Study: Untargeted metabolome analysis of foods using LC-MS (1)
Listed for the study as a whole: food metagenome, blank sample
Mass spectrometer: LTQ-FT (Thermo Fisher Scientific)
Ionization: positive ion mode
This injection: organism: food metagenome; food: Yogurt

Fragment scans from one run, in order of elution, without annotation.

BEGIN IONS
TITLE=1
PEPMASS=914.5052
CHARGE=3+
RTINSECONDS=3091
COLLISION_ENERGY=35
1045.1570 100
843.1076 91
1057.6151 84
653.4003 81
864.8870 77
1032.5918 52
1134.2023 38
970.6377 31
1954.7063 25
1614.8668 17
635.4392 13
1058.7518 13
1894.3806 13
960.6489 11
891.3575 11
1974.6088 10
1156.6205 10
475.2231 9
1940.3958 9
1993.2537 9
1684.9354 9
933.5701 9
1033.7144 8
654.4239 8
858.9296 7
1046.3123 6
833.9376 6
583.4879 6
636.3431 6
1297.1357 6
865.8546 6
793.4862 6
1247.1116 5
1296.5164 5
1290.5745 5
725.5330 5
END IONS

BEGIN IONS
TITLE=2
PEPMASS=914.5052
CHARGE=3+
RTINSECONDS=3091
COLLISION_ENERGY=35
1968.5134 100
1908.8895 62
1995.2623 53
1987.4156 42
1955.4078 32
1962.6398 26
1872.9049 22
1999.1544 22
1960.8712 17
1972.8992 16
1967.8019 12
1954.0487 10
1971.6639 9
1952.5286 8
1977.2469 8
1940.0393 7
1888.0726 7
1875.3705 6
1920.8094 6
1970.9122 6
1992.0338 6
1894.7800 6
1975.1023 5
1959.9186 5
1996.3602 4
END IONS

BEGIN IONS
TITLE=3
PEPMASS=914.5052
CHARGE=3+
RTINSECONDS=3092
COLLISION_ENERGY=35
843.2318 100
1057.6062 86
1045.6052 72
653.3718 67
864.8939 64
1032.5881 53
1044.9099 52
1134.4243 48
1058.6365 29
654.4586 16
1033.7292 14
971.1199 14
834.2843 13
635.4076 13
865.5196 12
1297.1947 10
1614.7991 10
970.3953 10
1156.6530 10
475.2590 9
793.6870 9
1615.9617 9
1979.6661 9
1684.7897 9
1981.9427 8
1685.9308 7
1036.1824 6
636.5175 6
1989.5067 6
933.6345 6
859.0359 5
866.2831 5
960.6048 5
1046.7539 4
1486.7616 4
END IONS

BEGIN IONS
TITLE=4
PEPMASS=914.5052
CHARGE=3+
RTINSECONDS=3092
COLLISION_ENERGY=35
1045.7919 100
865.3865 95
1996.0624 94
653.4089 70
843.3699 57
1058.5298 55
1135.0786 52
1032.6902 48
1057.5121 47
654.4477 47
1954.8219 37
970.9482 33
1033.6589 30
1987.5216 29
1997.8508 27
1059.6796 22
1959.7551 20
844.1600 20
971.7296 17
1974.6434 16
635.3779 12
1014.2632 12
835.1549 11
1046.5613 11
1034.8018 11
1979.8436 11
636.2983 10
859.5629 10
1616.9120 10
1685.9783 10
1297.9220 10
1615.9309 9
1956.1139 9
793.8406 8
1933.6180 8
834.4004 7
END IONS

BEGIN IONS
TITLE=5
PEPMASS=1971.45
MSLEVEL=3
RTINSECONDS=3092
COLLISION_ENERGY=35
1897.7097 100
1862.7739 63
1949.2839 61
1968.5457 55
1931.8416 45
1881.7974 36
1936.9861 29
1935.4158 28
1944.3445 14
1961.4050 11
1816.9307 9
1940.3572 8
1825.8059 8
1923.5715 7
1928.2385 6
1955.1418 6
1963.5186 6
541.8268 5
1838.0688 5
1941.5300 5
1774.1897 5
1971.4583 5
1942.7808 5
1860.8264 4
1879.8042 4
END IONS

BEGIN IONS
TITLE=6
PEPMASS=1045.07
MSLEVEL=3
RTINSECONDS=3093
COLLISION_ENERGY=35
1014.4995 100
1026.6709 30
END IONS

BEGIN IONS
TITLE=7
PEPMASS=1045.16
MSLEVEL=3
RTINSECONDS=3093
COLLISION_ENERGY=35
1015.9098 100
455.5012 56
1032.6465 52
386.0530 25
1014.8668 17
END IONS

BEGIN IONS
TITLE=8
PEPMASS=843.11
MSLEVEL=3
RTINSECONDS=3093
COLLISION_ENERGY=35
653.4439 100
825.5201 44
453.4180 42
635.5699 36
777.4512 32
784.7241 31
752.5049 30
816.5424 21
725.5341 20
339.9628 18
636.7317 17
607.1437 11
806.4396 10
768.2017 10
638.6389 10
742.7739 9
626.2960 9
829.4360 9
824.4739 9
603.2755 8
695.2109 8
735.4806 8
834.7549 8
523.3810 7
472.5917 7
566.2458 6
408.2878 5
598.9239 4
567.1275 4
END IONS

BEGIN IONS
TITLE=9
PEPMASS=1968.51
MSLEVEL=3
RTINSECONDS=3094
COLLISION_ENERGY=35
1957.8845 100
1862.4570 95
1965.6931 90
1948.3262 80
1918.6575 64
1929.6348 61
1910.0259 57
1945.3286 54
1959.2686 53
1868.3469 52
1947.6758 46
1678.4277 45
1914.9150 43
1952.7527 34
1866.0173 33
1889.5688 32
1800.7073 31
1919.5078 29
1955.1428 29
1907.3040 26
1874.2625 25
1960.2854 23
1902.0605 22
1957.0251 22
1963.3945 21
1895.5984 20
1933.3464 19
1879.6809 19
1942.1721 18
1896.2151 16
1962.2966 16
1923.4780 16
1913.7263 15
1940.3669 14
1892.7810 14
1883.7307 13
END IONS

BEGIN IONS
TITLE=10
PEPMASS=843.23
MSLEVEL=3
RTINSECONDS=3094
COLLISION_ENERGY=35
653.3911 100
752.2908 95
635.4209 93
777.6087 76
825.2682 71
453.3932 62
829.6209 61
778.6252 53
551.8730 43
609.6481 42
790.5247 41
604.7147 41
620.7142 41
734.5576 40
435.2894 37
786.5466 36
820.4825 35
761.7816 35
760.6428 30
519.3734 30
409.1901 25
738.1978 23
312.2105 23
825.8845 21
418.5621 21
638.5722 21
637.2077 19
817.6851 18
323.4342 17
555.5612 14
406.9304 14
322.2830 14
339.9915 13
727.9223 13
816.7656 11
591.5405 11
END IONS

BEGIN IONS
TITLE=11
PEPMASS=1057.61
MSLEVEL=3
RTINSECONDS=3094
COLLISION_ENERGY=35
583.4738 100
908.5167 97
809.4624 30
880.6760 18
1040.4421 18
455.3739 17
453.1397 15
891.5247 14
960.2334 13
890.4677 11
566.4236 11
846.1243 10
1039.4611 8
472.5351 8
687.3225 8
514.3623 7
538.7532 7
791.4846 7
357.6208 6
427.3502 6
306.1675 5
475.3007 5
437.1535 5
585.4510 5
634.2738 5
752.4036 4
555.5377 4
862.8029 4
682.5435 4
END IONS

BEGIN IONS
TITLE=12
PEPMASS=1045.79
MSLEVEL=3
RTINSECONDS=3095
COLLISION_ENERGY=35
1014.9265 100
1004.7086 85
453.4729 50
475.3151 25
1031.8992 20
END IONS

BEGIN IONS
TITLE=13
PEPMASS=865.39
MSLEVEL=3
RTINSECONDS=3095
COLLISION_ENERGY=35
654.7399 100
583.5372 47
496.3561 27
327.1879 22
END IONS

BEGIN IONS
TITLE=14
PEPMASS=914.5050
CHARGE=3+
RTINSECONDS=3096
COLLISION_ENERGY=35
843.1677 100
1045.4102 95
864.9899 73
1057.5935 70
653.3865 70
1134.3724 45
1032.6082 42
1058.5205 29
970.5102 17
971.1917 15
1033.6210 15
654.3568 14
635.3104 12
1297.0984 12
475.3252 12
1614.9576 10
636.3337 10
1044.6768 10
1962.7819 9
1684.8300 9
1036.1963 8
834.5857 8
1911.8639 8
859.1243 8
1615.9301 8
793.7018 7
1974.9210 7
960.6450 7
583.4684 7
933.5893 7
1125.6136 6
1156.4883 6
1157.4688 5
1975.5902 5
1013.5606 5
1961.0579 4
END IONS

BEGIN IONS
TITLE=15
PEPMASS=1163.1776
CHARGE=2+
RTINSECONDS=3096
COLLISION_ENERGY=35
1104.7915 100
1048.2517 85
1984.5461 60
1460.9099 60
1151.7837 56
1885.0554 34
1094.7861 28
1957.3876 28
1231.5242 26
865.2871 24
1461.9349 23
1427.7239 23
898.7222 23
1264.8295 23
1061.6504 21
1583.8696 21
1096.0386 20
1589.9695 20
1886.0636 19
1152.9011 17
1975.0685 17
742.3541 12
1584.9230 11
943.1418 11
1591.1001 9
736.5722 8
1973.2081 8
1343.9933 8
848.2817 8
1979.2809 7
1718.2799 7
921.6965 7
1265.8594 7
1982.8749 7
1987.3427 6
1232.6091 6
END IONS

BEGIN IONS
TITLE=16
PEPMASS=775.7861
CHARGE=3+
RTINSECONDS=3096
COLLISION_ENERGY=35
736.7892 100
1048.2362 81
1104.7671 42
943.2341 23
699.1758 11
1972.8082 5
737.7499 4
END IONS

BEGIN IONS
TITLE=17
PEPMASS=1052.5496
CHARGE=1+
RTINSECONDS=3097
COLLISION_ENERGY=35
735.4706 100
887.4189 53
806.4719 31
491.3474 17
788.4703 12
570.3273 10
562.2581 6
1034.5555 5
END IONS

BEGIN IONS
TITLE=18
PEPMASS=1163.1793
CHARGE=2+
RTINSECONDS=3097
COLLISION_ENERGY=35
1104.6218 100
1048.0828 91
1461.0153 89
1151.7465 75
1885.0955 43
898.7767 32
1584.0051 32
1094.7676 30
1590.0057 30
865.3567 27
1427.7448 25
1264.9783 25
1061.5714 22
1888.0262 19
1231.7483 16
742.5103 12
1231.0775 12
941.2040 11
943.0251 9
1718.0592 9
1034.6958 9
848.1085 9
1641.0588 8
736.3287 7
1174.4678 7
1955.3483 7
685.3875 7
1913.4274 7
997.7761 6
1929.4366 6
1880.8729 5
1039.1110 5
1133.8765 5
1343.9419 4
572.0856 4
737.3289 4
END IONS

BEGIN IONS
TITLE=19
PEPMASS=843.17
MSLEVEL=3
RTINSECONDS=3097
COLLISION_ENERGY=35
653.4412 100
824.9129 67
729.4863 58
453.3228 55
777.4614 50
793.6439 41
340.3618 37
776.4724 35
799.6348 32
480.4103 30
637.6149 30
392.3820 24
752.4579 23
409.3035 23
464.2133 21
323.4666 21
521.5790 21
787.1497 20
566.2736 18
478.2995 17
817.3976 17
760.6606 16
631.6160 16
471.6863 16
725.5273 15
828.9766 15
711.5644 14
635.3083 11
536.6591 11
508.9985 9
820.8705 8
638.5631 8
791.6105 7
834.0356 7
567.1032 7
742.8786 7
END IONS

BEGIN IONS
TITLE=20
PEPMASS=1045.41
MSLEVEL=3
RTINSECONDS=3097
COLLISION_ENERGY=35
1032.7281 100
1014.5215 36
901.6528 15
929.3387 15
933.4376 15
475.3691 14
345.1649 11
END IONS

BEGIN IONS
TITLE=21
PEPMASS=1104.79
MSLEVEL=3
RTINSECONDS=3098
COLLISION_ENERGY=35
1006.7478 100
1048.1174 83
1090.6958 76
919.6515 65
845.9816 64
1082.0352 61
954.8540 50
1040.8953 47
718.5186 42
907.4961 39
943.0375 38
1031.1550 38
781.3793 37
1014.6721 36
711.6721 35
1040.2615 34
881.0372 34
1055.1304 34
879.6625 34
893.5260 33
869.1665 31
921.7534 30
954.0573 29
958.9132 29
966.7450 27
852.5232 27
865.3359 27
1033.7664 26
1061.5857 26
895.1625 23
727.8713 20
768.5935 19
950.4908 18
1095.8944 17
976.4385 16
939.3269 16
END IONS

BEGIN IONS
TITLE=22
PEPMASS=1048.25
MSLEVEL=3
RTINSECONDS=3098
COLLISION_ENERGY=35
966.5601 100
1034.1458 74
896.3218 61
719.7059 60
943.2751 55
781.6526 52
1020.7643 51
921.8892 51
654.4871 39
864.6737 38
752.8529 35
919.8159 35
707.2344 33
983.9080 32
829.2288 31
865.4584 29
889.0944 27
866.9246 27
807.7784 26
1021.8575 23
798.2891 23
820.2141 23
838.0045 23
861.7695 23
655.5645 22
1026.2122 22
668.4073 22
946.5526 21
991.7688 21
523.5630 21
789.1832 20
964.3752 20
976.6318 19
992.9316 19
956.7499 18
907.8647 18
END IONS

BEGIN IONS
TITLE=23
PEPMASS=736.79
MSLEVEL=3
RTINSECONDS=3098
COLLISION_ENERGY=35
699.1640 100
661.5642 62
672.5300 28
517.8644 21
608.1208 18
445.1802 16
629.0964 15
662.4258 12
575.0078 10
719.2202 10
619.6999 8
461.2678 8
447.2518 8
489.3950 7
616.3347 6
689.7038 6
332.1016 6
530.7356 6
491.2476 6
563.2585 6
511.3309 4
376.4030 4
END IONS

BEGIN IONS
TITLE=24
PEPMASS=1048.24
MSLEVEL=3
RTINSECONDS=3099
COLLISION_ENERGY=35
983.7816 100
1034.0341 57
991.5287 56
992.5391 41
966.6875 36
1020.6921 33
838.1213 32
864.6266 30
919.8458 29
921.5726 28
935.4513 27
1025.5155 26
893.4661 24
719.2170 22
655.3065 21
963.2181 20
902.8358 20
950.2474 20
865.4224 20
769.5695 18
1017.0911 17
901.5216 17
824.7156 16
907.6201 16
910.3323 16
974.7957 15
1034.9287 15
848.5337 14
853.6139 13
711.3798 13
976.8026 12
458.4588 12
886.6952 12
984.8783 12
1037.0994 11
882.7587 11
END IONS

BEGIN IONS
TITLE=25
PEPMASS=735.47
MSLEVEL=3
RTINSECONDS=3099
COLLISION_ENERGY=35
491.2698 100
570.3539 81
326.1345 26
471.2290 14
542.4241 12
453.2255 10
227.0798 8
552.4168 8
425.2234 7
717.4533 5
END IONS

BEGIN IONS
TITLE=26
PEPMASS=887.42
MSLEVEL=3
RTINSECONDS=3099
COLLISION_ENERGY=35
869.4864 100
643.4081 65
859.3576 64
717.4297 35
770.3901 33
625.4673 33
661.5318 31
641.4519 31
570.3303 29
816.1147 28
788.3589 23
453.2125 21
425.2203 19
575.4763 18
699.2686 16
471.1523 16
841.2678 15
572.5140 15
745.6297 14
526.5098 14
562.3874 13
623.4006 12
842.3675 11
590.0075 10
473.3114 9
552.3344 9
607.4982 9
859.9823 8
326.2693 8
542.4437 8
490.8715 7
445.2484 7
790.4399 7
772.6200 7
600.3923 6
616.4459 6
END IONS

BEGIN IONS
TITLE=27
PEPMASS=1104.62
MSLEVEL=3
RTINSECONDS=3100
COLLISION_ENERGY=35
1048.2006 100
1020.9434 84
894.6945 75
1059.7614 74
1023.2122 74
1082.4407 71
1040.1252 67
938.5016 61
837.9886 60
864.5858 52
410.4740 52
916.5397 48
1006.5823 46
1025.4143 43
1017.6722 43
831.1700 40
1012.7167 37
978.4810 37
848.6235 34
1069.4980 34
1055.0140 32
669.9773 32
655.5443 30
976.3809 30
887.5453 28
950.0607 28
654.3463 28
880.2942 27
881.5807 27
974.8555 27
944.0684 26
1034.2118 26
492.2785 25
942.9056 23
828.2057 22
776.5683 21
END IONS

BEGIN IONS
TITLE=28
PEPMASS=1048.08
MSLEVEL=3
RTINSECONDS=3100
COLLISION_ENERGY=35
991.6394 100
950.1354 97
983.5596 53
919.3442 50
921.5670 50
982.2751 43
719.6008 38
977.4226 35
861.5969 34
893.4294 34
912.8250 34
824.9432 31
927.4930 31
1034.5709 31
926.3192 30
1020.9609 29
580.2579 27
941.8192 26
897.6633 26
777.4840 24
781.3901 22
957.8181 21
759.7233 21
794.0460 20
653.4688 20
884.4718 19
518.4581 19
901.5957 19
865.6218 19
996.6050 17
725.1171 17
949.1428 16
1026.5133 15
416.8214 14
848.6295 12
960.4277 12
END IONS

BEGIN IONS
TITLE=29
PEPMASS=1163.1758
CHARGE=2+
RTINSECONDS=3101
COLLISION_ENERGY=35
1048.2393 100
1104.6550 81
1460.9418 76
1151.7842 71
1885.0709 44
1094.7307 33
1105.3137 29
898.6938 29
1583.9099 28
1264.7610 27
865.5046 26
1061.5088 26
1461.9501 24
1987.3671 23
1231.6749 23
1589.9930 19
1427.7247 19
1980.6993 17
1996.6876 16
742.4289 15
1886.0160 14
1584.9984 14
1152.8167 13
1640.9178 12
1095.9126 12
1265.9391 11
1034.6025 10
941.2765 10
685.3234 10
1718.1659 9
1428.7277 7
943.0903 7
1981.4513 7
1039.8929 7
1591.0536 7
1935.0852 6
END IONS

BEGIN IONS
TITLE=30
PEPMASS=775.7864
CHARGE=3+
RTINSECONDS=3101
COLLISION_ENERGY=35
736.8253 100
1048.2194 74
1104.7224 41
943.1663 21
699.1100 7
1174.5326 4
737.8509 4
END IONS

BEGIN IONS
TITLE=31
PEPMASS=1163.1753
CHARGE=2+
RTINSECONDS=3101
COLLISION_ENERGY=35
1104.6267 100
1460.9017 88
1151.7592 83
1048.0706 69
1885.0594 46
898.7256 33
1094.7457 33
1584.0962 31
1264.8523 29
1590.0284 29
865.4852 28
1427.7413 24
1231.2368 21
1061.4519 21
940.9994 15
742.6033 13
1231.9005 12
1928.5768 12
1717.9679 11
1951.7648 9
1034.2622 8
1982.3361 7
997.6431 7
1881.0984 7
1641.0924 7
1174.5254 6
921.6501 6
943.0238 6
736.3907 5
1039.3405 5
1095.9011 5
685.3535 5
1133.8151 5
1343.9250 5
864.8091 4
848.3394 4
END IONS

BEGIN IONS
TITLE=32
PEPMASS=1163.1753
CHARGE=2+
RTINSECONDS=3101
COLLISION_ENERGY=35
1980.9210 100
1105.0870 79
1460.9575 78
1048.7520 67
1151.7327 66
1048.0394 50
1965.9025 38
1094.7366 37
1104.4753 36
1461.9481 35
1152.8424 33
1264.8113 32
1885.1339 31
898.6489 30
1886.1096 29
1583.8768 29
865.4556 28
1231.6709 28
1427.6707 27
1992.7708 25
1105.7716 22
1095.8960 21
1061.5612 21
1428.6989 20
1584.9028 17
1589.9847 16
742.3550 14
1232.5280 14
1591.0901 14
1265.9922 13
899.7015 12
997.9360 11
1062.5933 11
1886.9471 11
866.3689 10
1034.8005 10
END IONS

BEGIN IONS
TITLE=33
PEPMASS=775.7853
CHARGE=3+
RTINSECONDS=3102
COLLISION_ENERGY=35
736.9692 100
1048.7091 45
1048.0957 43
1104.8987 38
943.2278 21
699.2233 11
1994.0663 7
1996.0022 7
727.6756 4
END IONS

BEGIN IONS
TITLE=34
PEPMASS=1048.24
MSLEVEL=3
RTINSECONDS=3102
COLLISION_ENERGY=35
837.9127 100
1020.8025 92
1034.0758 75
836.7860 66
822.5184 59
950.0256 53
983.8634 52
1030.7452 45
991.7095 39
523.2123 39
818.3586 37
908.1620 35
992.6355 34
488.5652 32
780.3715 31
706.9417 30
764.2700 28
864.6111 26
683.4988 25
958.3198 25
580.5653 24
737.2015 23
607.3434 22
815.2775 22
880.1520 21
830.7738 19
651.4691 19
893.4862 18
1006.5050 17
795.3933 15
736.1996 15
982.7739 15
824.5245 15
947.4506 13
934.6458 13
926.4998 12
END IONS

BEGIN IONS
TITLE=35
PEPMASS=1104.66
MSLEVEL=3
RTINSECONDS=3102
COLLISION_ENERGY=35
1090.5625 100
882.5693 59
1048.0607 54
1034.1926 51
997.6654 38
978.2491 30
829.2327 29
838.1874 28
902.7605 26
1049.0901 26
894.6393 24
893.6177 23
444.8304 21
1023.1228 21
901.5807 21
999.5569 21
784.5532 21
507.2281 20
824.8574 20
823.6566 19
1040.5029 19
1020.7512 19
1025.4263 18
934.7147 18
707.9986 18
1085.5603 17
821.5634 17
1082.9158 16
1035.0178 16
959.1057 15
776.8284 15
904.7205 14
781.8104 13
836.7092 13
1073.6941 13
810.6589 12
END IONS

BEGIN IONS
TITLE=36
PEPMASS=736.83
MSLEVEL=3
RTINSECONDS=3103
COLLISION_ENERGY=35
699.0964 100
661.3937 37
608.4671 18
616.3281 17
461.2781 13
711.4811 11
560.1796 11
489.4075 10
626.8043 9
518.1440 7
719.4553 7
432.9172 7
331.9073 6
689.7595 6
708.7327 6
692.9444 5
672.3896 5
445.3176 5
680.5385 5
410.5002 4
619.8347 4
END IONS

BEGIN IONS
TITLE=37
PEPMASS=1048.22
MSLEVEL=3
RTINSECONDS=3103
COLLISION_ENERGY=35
991.6617 100
1034.2413 98
921.5470 95
949.9868 61
1030.5020 54
1020.9595 42
1034.8674 34
885.5217 34
992.7509 32
1025.8297 29
983.5891 29
739.8276 29
893.3625 29
655.2431 27
838.0499 27
958.1591 26
919.6200 26
865.5195 26
711.4634 25
640.5999 23
898.9053 23
984.2882 23
787.9120 21
975.1858 21
936.0256 21
998.3370 20
719.4224 20
864.7474 19
837.1123 19
895.7098 19
706.9672 19
990.9182 18
977.1727 18
863.6183 17
730.5038 16
897.6661 15
END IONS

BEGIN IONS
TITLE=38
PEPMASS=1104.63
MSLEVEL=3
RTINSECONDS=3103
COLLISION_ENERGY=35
1090.7561 100
976.1976 82
1048.1302 76
851.8590 59
1031.2524 58
450.5710 55
1069.2754 50
1039.0448 50
927.5594 48
894.7520 48
950.2672 46
763.5336 43
1023.0376 43
1082.2283 41
941.8088 40
719.6900 34
1040.6602 34
976.9590 32
1053.3157 32
963.8494 31
1033.8088 30
668.7726 28
616.0836 26
868.2546 25
885.5206 25
1013.2389 25
887.7925 25
542.1735 24
1034.7278 24
849.5715 24
815.3058 23
919.5294 23
962.2706 21
798.0978 21
683.5681 20
730.7650 19
END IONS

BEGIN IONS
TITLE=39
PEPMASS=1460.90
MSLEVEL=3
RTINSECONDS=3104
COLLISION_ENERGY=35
1361.8286 100
1443.9409 33
1343.8053 27
719.6774 16
1442.9457 15
1248.0688 14
1003.6908 12
1315.7683 12
1151.6434 11
1214.8451 11
898.5737 10
975.9016 9
1427.1620 9
1094.8474 9
759.6512 8
1170.8226 7
782.4615 7
597.2085 7
1425.8829 7
711.7456 7
776.5769 7
838.6742 6
1230.5935 6
1202.9974 6
864.7549 6
1147.8480 6
1185.9089 6
1325.6284 5
1134.4818 5
977.6780 5
1374.1832 5
1264.8464 5
861.7442 4
989.7838 4
742.2953 4
876.5042 4
END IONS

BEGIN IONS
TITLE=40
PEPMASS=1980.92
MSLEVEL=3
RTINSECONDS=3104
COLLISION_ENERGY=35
1844.8809 100
1902.4219 88
1918.1655 58
1954.8035 34
1971.5449 16
1890.9241 14
1978.3582 13
1873.8701 11
1962.5979 10
1964.0144 9
572.9756 8
1975.3416 8
1948.7981 7
1922.0325 7
1904.6545 7
1964.7739 6
1943.9143 6
1956.1821 6
1882.4241 6
1937.9329 5
1937.0637 5
1972.6614 5
1849.8557 4
END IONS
